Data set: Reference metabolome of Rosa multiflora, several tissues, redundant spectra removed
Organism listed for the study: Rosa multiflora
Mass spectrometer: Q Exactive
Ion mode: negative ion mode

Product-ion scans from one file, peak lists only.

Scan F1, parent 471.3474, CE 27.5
Peak m/z;Intensity
471.3477;999

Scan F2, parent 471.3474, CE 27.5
Peak m/z;Intensity
471.3476;999
407.3313;9

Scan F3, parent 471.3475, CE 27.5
Peak m/z;Intensity
471.3476;999
69.5094;13
423.3266;5

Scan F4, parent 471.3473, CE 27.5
Peak m/z;Intensity
471.3476;999
69.2398;24
69.2441;10

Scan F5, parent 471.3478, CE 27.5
Peak m/z;Intensity
471.3476;999
70.0014;16

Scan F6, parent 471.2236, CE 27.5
Peak m/z;Intensity
59.0138;999
119.0503;945
145.0295;621
163.0401;555
307.0822;372
117.0346;151
207.1389;62

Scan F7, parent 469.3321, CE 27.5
Peak m/z;Intensity
469.3319;999
69.9432;16

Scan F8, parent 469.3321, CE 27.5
Peak m/z;Intensity
469.3320;999
69.2509;24
451.3211;9

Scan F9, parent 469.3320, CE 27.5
Peak m/z;Intensity
469.3319;999
70.8492;10
423.3275;6

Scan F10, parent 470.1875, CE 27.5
Peak m/z;Intensity
61.9883;999

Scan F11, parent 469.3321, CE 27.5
Peak m/z;Intensity
469.3321;999
69.2907;17
425.3407;6

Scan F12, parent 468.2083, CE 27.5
Peak m/z;Intensity
61.9883;999
300.9984;64
125.0245;53
169.0141;53

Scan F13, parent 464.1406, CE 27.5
Peak m/z;Intensity
61.9883;999
300.9958;80
302.0019;49

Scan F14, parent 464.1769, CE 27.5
Peak m/z;Intensity
61.9883;999
59.0138;144

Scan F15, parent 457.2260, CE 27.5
Peak m/z;Intensity
115.9208;999
99.9258;59
172.9546;59
116.9286;57
100.9336;46
457.2261;41
116.9208;40

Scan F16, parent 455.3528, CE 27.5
Peak m/z;Intensity
455.3527;999
69.2725;17
69.2683;12

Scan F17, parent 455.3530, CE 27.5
Peak m/z;Intensity
455.3531;999
69.3704;20
411.3268;8

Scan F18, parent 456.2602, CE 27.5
Peak m/z;Intensity
61.9883;999
78.1095;153
71.0503;150

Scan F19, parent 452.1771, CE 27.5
Peak m/z;Intensity
61.9883;999
227.1289;326
183.1389;130
137.0242;61
165.1279;61
59.0136;49
389.1803;46
93.0343;42

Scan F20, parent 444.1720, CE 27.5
Peak m/z;Intensity
61.9883;999
327.0870;86
59.0137;70
135.0296;40

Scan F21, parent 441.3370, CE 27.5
Peak m/z;Intensity
441.3375;999
96.9601;57
145.0296;38
119.0504;7
354.9275;7
53.9959;6
90.0533;6

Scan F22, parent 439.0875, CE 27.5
Peak m/z;Intensity
96.9695;999
78.9590;444
96.9601;304

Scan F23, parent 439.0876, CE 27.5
Peak m/z;Intensity
96.9696;999
78.9591;460
96.9601;319

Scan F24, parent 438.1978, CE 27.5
Peak m/z;Intensity
61.9883;999
375.2009;80

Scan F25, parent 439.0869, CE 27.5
Peak m/z;Intensity
96.9696;999
78.9590;457
96.9604;220

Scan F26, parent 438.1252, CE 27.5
Peak m/z;Intensity
61.9883;999

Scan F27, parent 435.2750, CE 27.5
Peak m/z;Intensity
59.0138;999

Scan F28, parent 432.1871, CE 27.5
Peak m/z;Intensity
61.9883;999
299.9911;232
300.9987;101
59.0138;88
286.0433;40

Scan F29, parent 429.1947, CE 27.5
Peak m/z;Intensity
115.9207;999
100.9336;82
116.9286;63
116.9208;50
99.9258;49
172.9545;49

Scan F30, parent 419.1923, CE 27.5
Peak m/z;Intensity
419.1876;999
59.0138;902
183.1389;822
227.1286;427
85.0295;385
165.1284;230
71.0138;226
197.1182;217
209.0663;202
191.0559;170
97.0296;166
129.0195;166
87.0087;157
141.0196;125
69.0345;116
153.1284;112
89.0245;110
137.0609;109
57.0345;94
72.9930;85
101.0244;85
99.0089;74
113.0243;62
153.0191;57
83.0137;52
184.1411;45
115.0395;44
119.0342;42
111.0083;41
155.0703;41
179.1066;37
